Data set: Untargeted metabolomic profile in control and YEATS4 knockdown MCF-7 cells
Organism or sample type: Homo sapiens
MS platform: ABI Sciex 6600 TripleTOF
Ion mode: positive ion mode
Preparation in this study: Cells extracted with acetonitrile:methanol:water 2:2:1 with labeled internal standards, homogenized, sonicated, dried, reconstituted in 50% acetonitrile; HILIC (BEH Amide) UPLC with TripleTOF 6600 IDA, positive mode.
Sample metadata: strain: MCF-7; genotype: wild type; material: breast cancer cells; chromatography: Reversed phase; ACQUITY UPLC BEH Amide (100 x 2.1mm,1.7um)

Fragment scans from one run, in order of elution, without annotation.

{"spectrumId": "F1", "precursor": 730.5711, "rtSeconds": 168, "MZ": [730.5681, 184.0793, 574.3461, 262.0663, 104.1122, 264.0631, 155.1047, 282.8049, 313.2929, 376.9664, 458.2853, 554.1270, 556.3325, 567.2013], "y": [10000, 9385, 5034, 1797, 1198, 1198, 599, 599, 599, 599, 599, 599, 599, 599]}

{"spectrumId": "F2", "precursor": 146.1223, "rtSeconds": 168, "MZ": [87.0468, 43.0193, 60.0827], "y": [10000, 5396, 357]}

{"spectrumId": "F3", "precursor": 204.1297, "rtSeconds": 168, "MZ": [86.0988, 69.0714, 44.0504, 45.0343, 87.0468, 41.0405, 43.0544], "y": [10000, 1138, 646, 620, 366, 274, 274]}

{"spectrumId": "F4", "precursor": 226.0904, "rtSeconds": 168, "MZ": [112.0532, 86.0988, 120.0580, 69.0457, 107.0508, 147.0625, 79.0597, 81.0438, 94.0408, 95.0260, 97.0353, 109.0463, 121.0796, 123.0609], "y": [10000, 1035, 828, 621, 621, 621, 414, 414, 414, 414, 414, 414, 414, 414]}

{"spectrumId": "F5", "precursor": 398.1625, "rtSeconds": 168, "MZ": [136.0654, 112.0532, 398.1630, 42.9254, 94.0462, 104.0520, 106.0397, 113.0208, 120.1196, 133.0560, 183.0568, 227.0730, 245.0851, 266.1110], "y": [10000, 1328, 885, 443, 443, 443, 443, 443, 443, 443, 443, 443, 443, 443]}

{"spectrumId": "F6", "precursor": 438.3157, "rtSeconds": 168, "MZ": [266.2875, 44.0486, 284.3077, 438.3201, 155.0102, 420.3138, 364.2805, 72.0807, 80.1015, 86.1053, 104.1093, 133.1127, 136.0621, 142.0343], "y": [10000, 6758, 5000, 5000, 3750, 3750, 2500, 1250, 1250, 1250, 1250, 1250, 1250, 1250]}

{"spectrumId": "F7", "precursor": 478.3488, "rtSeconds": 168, "MZ": [337.2874, 478.3508, 86.1001, 163.0199, 419.2743, 81.0692, 95.0890, 104.1065, 136.0834, 218.7496, 41.0378, 57.0309, 66.9310, 67.0575], "y": [10000, 5884, 869, 869, 869, 579, 579, 579, 579, 579, 290, 290, 290, 290]}

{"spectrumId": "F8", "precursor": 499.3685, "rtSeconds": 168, "MZ": [184.0812, 104.1108, 186.0830, 105.1126, 185.0817, 337.2874, 478.3631, 481.3678, 86.0988, 187.0850, 106.1193, 41.9840, 156.0214, 158.8056], "y": [10000, 8287, 8287, 5178, 4195, 2645, 2645, 2645, 2115, 2115, 1587, 529, 529, 529]}

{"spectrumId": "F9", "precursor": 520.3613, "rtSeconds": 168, "MZ": [184.0793, 104.1093, 520.3612, 510.3816, 502.3490, 492.3667], "y": [10000, 3430, 2299, 991, 726, 573]}

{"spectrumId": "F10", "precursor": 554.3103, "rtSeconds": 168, "MZ": [104.1108, 184.0774, 520.3580, 554.3024, 536.2958, 502.3616, 98.9202, 136.0621, 240.1097, 242.0386, 457.2269, 496.3570, 518.3275, 46.0577], "y": [10000, 2617, 2598, 1951, 1384, 831, 554, 554, 554, 554, 554, 554, 554, 277]}

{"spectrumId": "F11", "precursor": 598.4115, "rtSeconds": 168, "MZ": [598.4119, 184.0812, 104.1108, 580.3907, 362.0950, 86.0975, 166.0683, 262.0550, 320.8830, 364.7366, 554.3189, 554.4413, 48.9566, 104.9441], "y": [10000, 5625, 5244, 1847, 897, 673, 448, 448, 448, 448, 448, 448, 224, 224]}

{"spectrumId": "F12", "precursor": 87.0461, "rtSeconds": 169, "MZ": [43.0203, 41.9649, 48.0308, 51.0172, 55.9598, 59.0652, 70.0678, 72.0497, 72.9136, 76.9571, 82.9310, 87.0429], "y": [10000, 2142, 2142, 2142, 2142, 2142, 2142, 2142, 2142, 2142, 2142, 2142]}

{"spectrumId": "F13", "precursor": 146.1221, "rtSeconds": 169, "MZ": [87.0468, 43.0193, 60.0827], "y": [10000, 7935, 317]}

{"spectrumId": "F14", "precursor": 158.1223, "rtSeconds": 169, "MZ": [87.0455, 130.0723, 103.0566, 43.0544, 69.0726, 70.0678, 84.0817, 86.1040, 41.0378, 42.0360, 44.0523, 46.0291, 55.0312, 56.0523], "y": [10000, 3267, 1959, 1306, 1306, 1306, 1306, 1306, 653, 653, 653, 653, 653, 653]}

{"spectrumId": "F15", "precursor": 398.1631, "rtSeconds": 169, "MZ": [136.0654, 113.0402, 266.1087, 74.9569, 101.0407, 112.1127, 137.0672, 143.0528, 149.0290, 150.0550, 184.8428, 188.1110, 215.0778, 226.2246], "y": [10000, 943, 943, 471, 471, 471, 471, 471, 471, 471, 471, 471, 471, 471]}

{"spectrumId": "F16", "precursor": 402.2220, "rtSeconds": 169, "MZ": [86.0975, 116.0741, 109.0771, 146.0672, 289.7960, 49.9309, 70.0666, 134.0906, 136.0735, 139.0371, 165.1821, 168.8051, 212.8904, 229.1595], "y": [10000, 6001, 3999, 3999, 3999, 2000, 2000, 2000, 2000, 2000, 2000, 2000, 2000, 2000]}

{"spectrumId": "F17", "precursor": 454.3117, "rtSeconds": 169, "MZ": [313.2905, 133.0673, 81.0692, 87.0547, 95.0918, 123.1217, 136.0654, 155.0505, 173.0586, 184.0755, 257.2586, 294.2968, 57.0712, 71.0879], "y": [10000, 3425, 729, 729, 729, 729, 729, 729, 729, 729, 729, 729, 364, 364]}

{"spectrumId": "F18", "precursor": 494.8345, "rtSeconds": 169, "MZ": [184.0793, 104.1093, 185.0836, 86.0988, 105.1112], "y": [10000, 1656, 1539, 771, 234]}

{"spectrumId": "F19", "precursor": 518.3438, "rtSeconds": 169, "MZ": [184.0793, 104.1079, 459.2757, 518.3403, 495.3556, 146.9841, 185.0836, 86.1001, 136.0670, 268.1323, 471.1914, 494.3583, 159.0625, 204.2065], "y": [10000, 7407, 6489, 4968, 1799, 1349, 1349, 900, 900, 900, 900, 900, 450, 450]}

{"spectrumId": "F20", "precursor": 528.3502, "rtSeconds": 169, "MZ": [387.3014, 184.0793, 104.1108, 136.0752, 459.2606, 85.0289, 86.1001, 312.1448, 468.2856, 518.3531, 528.3518, 58.0639, 93.0729, 107.0813], "y": [10000, 3828, 2166, 1624, 1624, 1083, 1083, 1083, 1083, 1083, 1083, 541, 541, 541]}

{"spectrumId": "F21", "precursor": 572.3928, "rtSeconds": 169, "MZ": [262.0573, 572.4011, 104.1093, 136.0654, 184.0812, 387.3124, 389.3202, 86.0975, 98.9230, 137.0655, 185.0798, 195.9394, 240.1162, 323.8251], "y": [10000, 4453, 2473, 1979, 1979, 989, 989, 495, 495, 495, 495, 495, 495, 495]}

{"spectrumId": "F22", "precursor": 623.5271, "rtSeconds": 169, "MZ": [135.1195, 262.0573, 338.0286, 572.3708, 67.0587, 85.1028, 104.1065, 109.1094, 125.1117, 173.1400, 319.3517, 335.8153, 338.4111, 357.9431], "y": [10000, 10000, 10000, 10000, 5000, 5000, 5000, 5000, 5000, 5000, 5000, 5000, 5000, 5000]}

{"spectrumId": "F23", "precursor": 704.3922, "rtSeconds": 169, "MZ": [184.0793, 704.3953, 392.1009, 623.5260, 313.2830, 468.3282, 86.1040, 104.1108, 185.0798, 686.5944], "y": [10000, 6621, 1493, 881, 529, 529, 352, 352, 352, 352]}

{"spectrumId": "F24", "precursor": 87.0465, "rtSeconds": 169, "MZ": [43.0212, 70.0678, 44.0579, 69.0259, 40.0499, 40.9272, 41.9331, 45.0457, 47.0020, 49.9806, 53.0425, 54.9426, 58.0029, 59.0609], "y": [10000, 10000, 5000, 5000, 4285, 4285, 4285, 4285, 4285, 4285, 4285, 4285, 4285, 4285]}

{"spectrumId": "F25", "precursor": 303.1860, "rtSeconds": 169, "MZ": [240.1576, 182.1604, 258.1610, 97.0159, 223.1196, 95.0876, 121.1043, 135.1178, 43.0193, 67.0575, 86.0062, 87.0271, 93.0729, 132.0173], "y": [10000, 7710, 3613, 2891, 2891, 2169, 2169, 2169, 1445, 1445, 1445, 1445, 1445, 1445]}

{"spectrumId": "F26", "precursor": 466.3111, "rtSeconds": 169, "MZ": [184.0793, 325.2809, 85.0354, 283.2423, 43.9023, 56.0502, 69.0714, 83.0885, 86.0949, 104.1136, 135.1178, 136.0588, 138.8251, 144.8215], "y": [10000, 3794, 999, 999, 499, 499, 499, 499, 499, 499, 499, 499, 499, 499]}

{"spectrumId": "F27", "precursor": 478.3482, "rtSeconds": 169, "MZ": [478.3508, 337.2849, 419.2887, 86.1001, 184.0831, 325.2860, 466.3625, 93.0716, 306.2903, 83.0859, 113.1209, 129.8319, 134.9333, 141.9053], "y": [10000, 7788, 1960, 1177, 1177, 1177, 1177, 784, 784, 392, 392, 392, 392, 392]}

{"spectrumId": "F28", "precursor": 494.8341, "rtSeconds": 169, "MZ": [184.0812, 104.1093, 185.0855, 86.0988, 105.1141, 477.3401], "y": [10000, 1667, 1204, 387, 249, 238]}

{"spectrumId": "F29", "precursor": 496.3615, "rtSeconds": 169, "MZ": [184.0812, 104.1108, 496.3633, 478.3508, 86.0988], "y": [10000, 6582, 5234, 981, 305]}

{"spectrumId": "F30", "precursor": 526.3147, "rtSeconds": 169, "MZ": [496.3633, 184.0812, 104.1108, 478.3539, 86.0988, 385.2850, 313.2855], "y": [10000, 6274, 3506, 1998, 389, 386, 279]}

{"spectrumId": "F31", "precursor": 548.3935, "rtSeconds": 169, "MZ": [104.1093, 548.3955, 184.0774, 385.2932, 530.3824, 258.1204, 526.4057, 86.1014, 102.0760, 127.0400, 164.0191, 166.0701, 247.1554, 266.0995], "y": [10000, 9404, 8711, 2079, 1248, 832, 832, 416, 416, 416, 416, 416, 416, 416]}

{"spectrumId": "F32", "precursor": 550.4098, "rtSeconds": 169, "MZ": [550.4115, 184.0774, 104.1108, 532.3975, 258.1204, 86.0988, 548.4054, 60.0827, 367.3394], "y": [10000, 7568, 6812, 1608, 304, 299, 250, 173, 173]}

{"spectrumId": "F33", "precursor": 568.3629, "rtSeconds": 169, "MZ": [550.4049, 104.1108, 184.0793, 532.3942, 258.1204, 157.1540, 367.3313, 556.0574, 45.9471, 46.0653, 86.0988, 97.9970, 125.9383, 158.1757], "y": [10000, 5991, 5654, 3196, 742, 494, 494, 494, 247, 247, 247, 247, 247, 247]}

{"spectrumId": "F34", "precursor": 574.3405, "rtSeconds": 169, "MZ": [574.3428, 262.0618, 104.1093, 86.1001, 568.3566, 182.0940, 184.0831, 313.2954, 556.3391, 202.9873, 244.0477, 263.0638, 264.0677, 358.2250], "y": [10000, 5269, 1768, 503, 403, 302, 302, 302, 302, 201, 201, 201, 201, 201]}

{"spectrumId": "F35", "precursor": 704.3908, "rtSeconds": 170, "MZ": [704.3915, 184.0774, 574.3394, 392.1121, 262.0573, 104.1079, 323.8681, 391.1081, 60.0805, 68.0393, 86.1014, 109.0037, 133.1581, 143.8135], "y": [10000, 3562, 2502, 1222, 1009, 526, 350, 350, 175, 175, 175, 175, 175, 175]}

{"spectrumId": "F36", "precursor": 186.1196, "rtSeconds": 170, "MZ": [86.0988, 50.9290, 61.9234, 65.9299, 93.0594, 118.9918, 63.8907, 64.0121, 68.8894, 69.0761, 73.0372, 74.8755, 117.8997, 120.0843], "y": [10000, 5000, 5000, 5000, 5000, 5000, 4285, 4285, 4285, 4285, 4285, 4285, 4285, 4285]}

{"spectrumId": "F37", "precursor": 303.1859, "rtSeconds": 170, "MZ": [240.1490, 182.1624, 258.1634, 286.1520, 97.0146, 163.1151, 56.0513, 81.0717, 132.0173, 145.1058, 223.1281, 67.0541, 76.0217, 105.0738], "y": [10000, 6128, 5571, 2438, 2131, 2008, 1606, 1606, 1606, 1606, 1606, 1205, 1205, 1205]}

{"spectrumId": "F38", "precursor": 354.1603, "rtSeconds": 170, "MZ": [281.1413, 152.0708, 130.0659, 225.1015, 150.0585, 275.1296, 159.0962, 267.1208, 163.0953, 249.1058, 292.1550, 293.1407, 207.0784, 310.1666], "y": [10000, 8887, 8418, 7153, 6362, 5088, 3079, 3079, 2463, 2463, 2463, 2463, 1847, 1847]}

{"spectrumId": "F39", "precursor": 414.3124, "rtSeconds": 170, "MZ": [130.0547, 147.0796, 136.0621, 84.0482, 187.0755, 101.0760, 102.0675, 152.0742, 170.0491, 211.2103, 240.2448, 55.0864, 75.0556, 85.0302], "y": [10000, 8628, 2842, 2133, 2133, 1421, 1421, 1421, 1421, 1421, 1421, 710, 710, 710]}

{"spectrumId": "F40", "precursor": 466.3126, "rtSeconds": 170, "MZ": [184.0774, 325.2912, 75.0410, 130.0515, 147.0796, 181.0279, 211.2123, 49.9846, 52.0767, 84.0430, 85.0276, 86.1001, 87.9974, 95.0959], "y": [10000, 2393, 1196, 1196, 1196, 1196, 1196, 598, 598, 598, 598, 598, 598, 598]}

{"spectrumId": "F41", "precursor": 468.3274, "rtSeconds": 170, "MZ": [184.0793, 125.0033, 136.0621, 86.0988, 327.3043, 450.3176], "y": [10000, 285, 285, 214, 214, 214]}

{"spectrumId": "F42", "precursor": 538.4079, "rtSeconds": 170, "MZ": [184.0812, 104.1094, 538.4103, 520.3870, 281.0636, 283.0674, 258.1182, 327.2967, 328.9769, 355.3449, 397.3699, 54.0111, 86.0936, 93.8569], "y": [10000, 9746, 7134, 1213, 731, 731, 488, 488, 488, 488, 488, 244, 244, 244]}

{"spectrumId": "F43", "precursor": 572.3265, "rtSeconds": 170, "MZ": [262.0641, 572.3206, 104.1122, 538.4202, 136.0638, 184.0831, 320.6717, 513.3165, 63.0008, 70.0372, 86.0897, 95.8979, 109.8800, 135.0950], "y": [10000, 4958, 2708, 1704, 1278, 1278, 852, 852, 426, 426, 426, 426, 426, 426]}

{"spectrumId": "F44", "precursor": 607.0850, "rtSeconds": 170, "MZ": [572.3340, 104.1137, 262.0641, 100.1372, 173.9028, 203.1195, 224.1242, 260.8507, 270.1451, 274.1072, 287.0466, 308.1404, 311.2690, 361.3975], "y": [10000, 6665, 6665, 3333, 3333, 3333, 3333, 3333, 3333, 3333, 3333, 3333, 3333, 3333]}

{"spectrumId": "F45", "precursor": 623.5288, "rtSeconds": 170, "MZ": [623.5262, 95.0877, 339.2986, 71.0903, 83.0885, 91.0584, 105.0738, 107.0872, 133.1063, 184.0736, 313.1239, 337.2876, 43.0544, 116.0863], "y": [10000, 826, 826, 551, 551, 551, 551, 551, 551, 551, 551, 551, 275, 275]}

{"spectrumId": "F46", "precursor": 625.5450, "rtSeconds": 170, "MZ": [625.5457, 339.3089, 623.5297, 95.0877, 203.1816, 233.1574, 91.0557, 93.0689, 109.1036, 121.1028, 123.1233, 131.0905, 145.1058, 159.1246], "y": [10000, 4995, 3086, 999, 999, 999, 666, 666, 666, 666, 666, 666, 666, 666]}

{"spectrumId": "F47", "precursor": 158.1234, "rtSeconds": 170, "MZ": [86.0962, 130.0707, 69.0738, 70.0702, 74.9326, 77.0446, 103.0581, 114.0706, 84.0482, 102.8884, 131.0712, 158.1245, 40.0073, 42.0351], "y": [10000, 7500, 5000, 5000, 5000, 5000, 5000, 5000, 2500, 2500, 2500, 2500, 2142, 2142]}

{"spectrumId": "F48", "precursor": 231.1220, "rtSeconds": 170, "MZ": [159.0945, 74.9314, 76.9300, 132.0884, 48.0279, 69.9596, 81.9981, 91.0530, 93.9618, 95.0863, 130.0723, 131.8672, 134.0663, 142.0661], "y": [10000, 3999, 3999, 3999, 2000, 2000, 2000, 2000, 2000, 2000, 2000, 2000, 2000, 2000]}

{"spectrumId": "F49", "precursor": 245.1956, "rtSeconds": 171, "MZ": [86.0988, 113.0358, 57.0362, 70.0325, 142.0360, 41.0388, 55.0187, 96.0122, 44.0523, 45.0334, 68.9092, 69.0726, 71.0133, 73.0324], "y": [10000, 8794, 1597, 1597, 1597, 1064, 1064, 1064, 532, 532, 532, 532, 532, 532]}

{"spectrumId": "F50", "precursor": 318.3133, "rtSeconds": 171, "MZ": [282.2901, 159.0980, 146.0655, 188.0802, 132.0900, 300.2990, 55.0562, 86.0962, 130.0723, 264.2848, 44.0542, 58.9184, 69.0785, 81.0717], "y": [10000, 6348, 4917, 3936, 2952, 2952, 1968, 1968, 1968, 1968, 984, 984, 984, 984]}

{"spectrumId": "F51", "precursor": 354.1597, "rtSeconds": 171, "MZ": [152.0742, 225.0952, 150.0602, 281.1389, 130.0691, 249.1102, 275.1296, 293.1407, 159.0945, 163.0935, 292.1550, 267.1162, 181.1036, 134.0663], "y": [10000, 8989, 8086, 5635, 5278, 4290, 3455, 3376, 2856, 2629, 2463, 2061, 1649, 1237]}

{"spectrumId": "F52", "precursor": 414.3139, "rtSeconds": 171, "MZ": [147.0813, 130.0531, 136.0670, 84.0469, 211.2144, 101.0732, 102.0533, 187.0832, 204.1082, 281.1413, 334.0664, 53.0057, 69.0714, 75.0556], "y": [10000, 6904, 4707, 4119, 2471, 1647, 1647, 1647, 1647, 1647, 1647, 823, 823, 823]}

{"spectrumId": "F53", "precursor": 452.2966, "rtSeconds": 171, "MZ": [311.2715, 69.0726, 237.2287, 219.2135, 83.0898, 97.1046, 135.1228], "y": [10000, 421, 421, 337, 252, 252, 252]}

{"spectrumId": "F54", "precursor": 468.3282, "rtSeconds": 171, "MZ": [184.0793, 104.1094, 468.3283, 311.2640, 450.3116, 86.0949, 136.0703], "y": [10000, 1462, 588, 537, 253, 202, 202]}

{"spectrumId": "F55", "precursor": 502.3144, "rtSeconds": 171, "MZ": [361.2906, 184.0793, 136.0654, 459.2608, 44.0505, 67.0564, 339.3089, 81.0717, 119.0914, 164.0155, 468.3223, 502.3114, 62.0628, 95.0849], "y": [10000, 3806, 3699, 2915, 2008, 1606, 1606, 1205, 1205, 1205, 1205, 1205, 803, 803]}

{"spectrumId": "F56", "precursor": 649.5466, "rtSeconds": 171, "MZ": [649.5540, 361.2933, 119.0914, 459.2578, 81.0717, 105.0723, 109.1050, 121.1044, 131.0889, 133.0982, 136.0703, 145.1125, 164.0119, 175.1560], "y": [10000, 4304, 1578, 1578, 789, 789, 789, 789, 789, 789, 789, 789, 789, 789]}

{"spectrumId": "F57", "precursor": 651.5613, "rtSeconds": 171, "MZ": [651.5578, 649.5433, 84.0933, 91.0624, 159.1210, 184.0774, 233.1595, 55.0176, 67.0552, 81.0667, 87.1032, 95.0863, 97.1032, 100.8529], "y": [10000, 1431, 953, 953, 953, 953, 953, 477, 477, 477, 477, 477, 477, 477]}

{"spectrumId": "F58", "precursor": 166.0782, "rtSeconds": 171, "MZ": [149.0494, 124.0527, 166.0807, 120.0825, 121.0532, 67.0333, 69.0456, 79.0284, 96.0575, 103.0579, 107.0303, 42.0341, 55.0300, 73.0659], "y": [10000, 6636, 3135, 1042, 1042, 695, 695, 695, 695, 695, 695, 347, 347, 347]}

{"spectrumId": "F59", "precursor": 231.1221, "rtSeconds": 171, "MZ": [149.0511, 159.0960, 124.0605, 57.9493, 74.9362, 76.9335, 80.0121, 93.0308, 107.0288, 124.1670, 132.0865, 158.0907, 166.0826, 170.0836], "y": [10000, 10000, 6665, 3333, 3333, 3333, 3333, 3333, 3333, 3333, 3333, 3333, 3333, 3333]}

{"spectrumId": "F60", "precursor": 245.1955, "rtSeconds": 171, "MZ": [86.0987, 113.0356, 44.0495, 96.0148, 132.1059, 43.0589, 69.0772, 70.0371, 72.0663, 73.9794, 81.0703, 85.0288, 87.0415, 95.0272], "y": [10000, 3306, 1114, 743, 743, 371, 371, 371, 371, 371, 371, 371, 371, 371]}

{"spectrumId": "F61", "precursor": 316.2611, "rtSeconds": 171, "MZ": [85.0301, 280.2767, 60.0837, 81.0691, 86.1039, 93.0728, 157.0780, 283.3508, 57.0563, 67.0551, 69.0667, 80.9451, 90.1099, 95.0903], "y": [10000, 1141, 571, 571, 571, 571, 571, 571, 285, 285, 285, 285, 285, 285]}

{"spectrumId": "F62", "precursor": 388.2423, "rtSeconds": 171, "MZ": [210.1940, 268.1826, 251.1525, 129.0579, 388.2446, 285.2133, 296.1750, 371.2116, 71.0866, 101.0617, 137.0440, 162.0271, 193.1674, 354.1903], "y": [10000, 5337, 3538, 2644, 2644, 2041, 2041, 1632, 1224, 1224, 1224, 1224, 1224, 1224]}

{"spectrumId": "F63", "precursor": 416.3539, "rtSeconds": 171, "MZ": [85.0288, 285.2109, 136.0636, 145.0531, 60.0826, 111.0467, 129.0547, 157.0481, 210.1940, 71.0890, 109.1019, 144.1068, 147.0760, 158.9861], "y": [10000, 3332, 2500, 2500, 1666, 1666, 1666, 1666, 1666, 833, 833, 833, 833, 833]}

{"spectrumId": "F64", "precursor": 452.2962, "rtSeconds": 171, "MZ": [311.2710, 97.1044, 69.0713, 137.1378, 57.0711, 81.0716, 95.0875, 135.1193, 219.2152, 280.2767], "y": [10000, 497, 397, 397, 298, 298, 298, 298, 298, 298]}

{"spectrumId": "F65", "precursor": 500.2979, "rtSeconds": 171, "MZ": [359.2813, 311.2735, 44.0513, 67.0574, 79.0558, 117.0754, 129.0595, 171.1263, 232.1538, 69.0713, 81.0703, 93.0755, 96.9244, 109.1093], "y": [10000, 5293, 1830, 1830, 1830, 1830, 1830, 1830, 1830, 915, 915, 915, 915, 915]}

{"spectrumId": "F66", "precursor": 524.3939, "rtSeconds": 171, "MZ": [524.3917, 184.0790, 104.1106, 506.3788, 185.0815, 86.0974, 258.1201, 186.0789], "y": [10000, 9043, 6958, 1522, 402, 326, 301, 255]}

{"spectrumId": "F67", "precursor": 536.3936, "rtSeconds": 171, "MZ": [524.3949, 184.0771, 104.1092, 536.3928, 506.3725, 281.0584, 415.0485, 86.0987, 503.1457, 147.0674, 223.0752, 326.9733, 341.0373, 395.3743], "y": [10000, 5601, 4568, 2656, 2122, 2029, 845, 501, 501, 376, 376, 376, 376, 376]}

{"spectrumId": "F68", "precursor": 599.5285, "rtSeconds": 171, "MZ": [313.2876, 184.0771, 536.4059, 363.1007, 57.0722, 81.0691, 91.0569, 95.0875, 104.1092, 109.1019, 119.0897, 133.1061, 203.1853, 239.2435], "y": [10000, 5630, 4505, 3377, 2253, 2253, 2253, 2253, 2253, 2253, 2253, 2253, 2253, 2253]}

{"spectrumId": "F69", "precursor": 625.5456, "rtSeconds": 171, "MZ": [625.5447, 339.3084, 69.0713, 313.2826, 599.5256, 91.0569, 163.1507, 173.1324, 233.1591, 241.1973, 361.0977, 125.1461, 131.0838, 135.1209], "y": [10000, 1455, 906, 679, 679, 453, 453, 453, 453, 453, 453, 226, 226, 226]}

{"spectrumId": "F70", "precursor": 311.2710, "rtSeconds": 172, "MZ": [57.0701, 95.0903, 136.0619, 180.0740, 181.0711, 209.1216, 223.9829, 43.0525, 44.9966, 55.0582, 59.0597, 67.0574, 69.0748, 81.0779], "y": [10000, 6001, 6001, 3999, 3999, 3999, 3999, 2000, 2000, 2000, 2000, 2000, 2000, 2000]}

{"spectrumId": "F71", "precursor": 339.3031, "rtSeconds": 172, "MZ": [95.0834, 97.1058, 41.0378, 67.0540, 69.0725, 81.0716, 83.0845, 121.1088, 173.0418, 339.3058, 43.0571, 55.0540, 57.0743, 68.0346], "y": [10000, 10000, 6665, 6665, 6665, 6665, 6665, 6665, 6665, 6665, 3333, 3333, 3333, 3333]}

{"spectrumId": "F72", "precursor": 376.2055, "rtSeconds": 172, "MZ": [86.0987, 146.0670, 104.0547, 69.0737, 203.1493, 61.0143, 98.0623, 217.1497, 41.9366, 44.0513, 56.0544, 57.0584, 66.9539, 70.0536], "y": [10000, 1664, 1024, 768, 768, 512, 512, 512, 256, 256, 256, 256, 256, 256]}

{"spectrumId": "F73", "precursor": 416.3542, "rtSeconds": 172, "MZ": [416.3494, 85.0301, 136.0668, 60.0826, 145.0564, 57.0711, 71.0890, 86.0987, 111.0467, 129.0611, 215.0528, 283.1994, 339.2773, 357.2730], "y": [10000, 7334, 2474, 1855, 1855, 1237, 1237, 1237, 1237, 1237, 1237, 1237, 1237, 1237]}

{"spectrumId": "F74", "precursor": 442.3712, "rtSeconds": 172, "MZ": [442.3687, 85.0301, 145.0531, 55.9723, 60.0848, 69.0690, 93.0742, 98.9215, 109.1048, 123.1231, 144.0747, 185.1541, 270.2787, 292.1161], "y": [10000, 7017, 2410, 803, 803, 803, 803, 803, 803, 803, 803, 803, 803, 803]}

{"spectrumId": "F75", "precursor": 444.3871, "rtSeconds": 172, "MZ": [444.3869, 85.0301, 60.0815, 97.1058, 185.1235, 367.3012, 442.3835, 80.9502, 107.1365, 109.1048, 113.0804, 118.8491, 145.0463, 177.0561], "y": [10000, 3608, 1443, 1443, 1443, 1443, 1443, 721, 721, 721, 721, 721, 721, 721]}

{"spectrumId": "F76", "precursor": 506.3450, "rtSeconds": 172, "MZ": [341.3202, 482.3390, 184.0790, 365.3269, 104.1092, 44.0504, 464.3307, 62.0616, 258.1178, 299.2693, 310.3270, 334.3228, 463.3047, 43.0276], "y": [10000, 5249, 3213, 2959, 2450, 1843, 1475, 1106, 737, 737, 737, 737, 737, 369]}

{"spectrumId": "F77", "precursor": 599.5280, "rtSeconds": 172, "MZ": [599.5325, 313.2801, 510.3778, 184.0809, 492.3661, 104.1106, 81.0716, 91.0556, 69.0725, 95.0889, 119.0897, 123.1215, 137.1328, 203.1873], "y": [10000, 5381, 3987, 2893, 2053, 1820, 1092, 1092, 728, 728, 728, 728, 728, 728]}

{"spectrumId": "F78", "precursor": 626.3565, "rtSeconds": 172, "MZ": [626.3499, 362.0972, 599.5291, 234.1581, 119.0897, 313.2925, 166.0699, 184.0771, 266.1084, 340.3058, 344.0936, 599.3295, 62.9527, 67.0574], "y": [10000, 5742, 2054, 1644, 1233, 1233, 822, 822, 822, 822, 822, 822, 411, 411]}

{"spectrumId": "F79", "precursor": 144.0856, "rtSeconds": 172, "MZ": [115.0602, 144.0831, 117.0769, 70.0689, 91.0569, 99.0613, 47.9538, 65.0404, 98.0623, 103.0550, 127.0651, 128.0620, 142.0659, 41.9439], "y": [10000, 10000, 6001, 3999, 3999, 3999, 2000, 2000, 2000, 2000, 2000, 2000, 2000, 1714]}

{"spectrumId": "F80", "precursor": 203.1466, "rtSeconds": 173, "MZ": [132.0494, 149.0511, 124.0527, 130.0673, 166.0771, 77.0445, 86.0961, 94.0488, 104.0518, 156.0493, 157.0851, 45.0560, 48.0560, 48.9624], "y": [10000, 7998, 3999, 3999, 3999, 2000, 2000, 2000, 2000, 2000, 2000, 1714, 1714, 1714]}

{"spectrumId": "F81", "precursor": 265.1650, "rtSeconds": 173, "MZ": [72.0806, 223.9829, 136.0635, 196.9694, 82.0679, 88.0223, 114.0554, 116.0209, 120.0871, 166.0916, 218.8117, 55.0613, 56.0533, 84.0455], "y": [10000, 9878, 7397, 5029, 2515, 2515, 2515, 2515, 2515, 2515, 2515, 1257, 1257, 1257]}

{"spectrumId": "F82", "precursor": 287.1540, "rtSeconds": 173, "MZ": [86.1000, 72.0782, 61.0143, 69.0760, 73.0311, 74.0543, 77.0716, 85.0975, 110.1097, 133.9034, 136.0570, 143.0441, 144.0106, 162.0879], "y": [10000, 5000, 2500, 2500, 2500, 2500, 2500, 2500, 2500, 2500, 2500, 2500, 2500, 2500]}

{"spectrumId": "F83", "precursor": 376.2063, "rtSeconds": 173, "MZ": [86.0974, 146.0687, 104.0561, 203.1492, 174.0619, 61.0110, 98.0609], "y": [10000, 1125, 999, 760, 637, 222, 222]}

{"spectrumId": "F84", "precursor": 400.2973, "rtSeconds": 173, "MZ": [133.0639, 87.0572, 86.0974, 240.2422, 74.0229, 173.0658, 203.1552, 211.2242, 268.2470, 61.0571, 67.0551, 70.0277, 88.0395, 95.0957], "y": [10000, 2163, 1730, 1298, 865, 865, 865, 865, 865, 432, 432, 432, 432, 432]}

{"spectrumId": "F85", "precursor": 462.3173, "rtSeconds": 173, "MZ": [341.0372, 429.1061, 133.0704, 44.0523, 57.0743, 60.9144, 72.0591, 73.0551, 168.9199, 206.9972, 211.2160, 221.0898, 254.8609, 277.9991], "y": [10000, 6665, 3333, 1666, 1666, 1666, 1666, 1666, 1666, 1666, 1666, 1666, 1666, 1666]}

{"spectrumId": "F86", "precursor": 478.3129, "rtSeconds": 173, "MZ": [337.2844, 95.0916, 86.1000, 97.1058, 271.9077, 419.2737, 44.0541, 61.9731, 81.0754, 83.0883, 96.9189, 119.0943, 133.1093, 137.1345], "y": [10000, 1033, 517, 517, 517, 517, 258, 258, 258, 258, 258, 258, 258, 258]}

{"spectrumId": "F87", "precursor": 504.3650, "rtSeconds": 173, "MZ": [461.2861, 337.2921, 363.3123, 151.0497, 184.0771, 216.8081, 281.9662, 339.0728, 384.1047, 443.2706, 478.3470, 61.0352, 96.8926, 98.9229], "y": [10000, 2360, 2360, 1573, 1573, 1573, 1573, 1573, 1573, 1573, 1573, 787, 787, 787]}

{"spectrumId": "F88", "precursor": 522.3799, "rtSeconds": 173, "MZ": [184.0809, 522.3789, 104.1106, 504.3726, 86.1000, 258.1200], "y": [10000, 8516, 8057, 1155, 381, 228]}

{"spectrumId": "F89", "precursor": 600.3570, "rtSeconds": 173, "MZ": [522.3789, 184.0809, 104.1092, 600.3551, 504.3600, 262.0614, 362.0918, 339.3083], "y": [10000, 5942, 4421, 1443, 1427, 501, 386, 213]}

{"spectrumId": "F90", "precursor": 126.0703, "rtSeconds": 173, "MZ": [109.0461, 126.0738, 81.0463, 68.0183, 70.0512, 82.0578, 94.0434, 95.0327, 100.1131, 41.0135, 42.0049, 44.9136, 50.9319, 51.0483], "y": [10000, 10000, 6665, 3333, 3333, 3333, 3333, 3333, 3333, 2856, 2856, 2856, 2856, 2856]}

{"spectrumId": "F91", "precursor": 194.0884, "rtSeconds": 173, "MZ": [91.0556, 76.0400], "y": [10000, 598]}
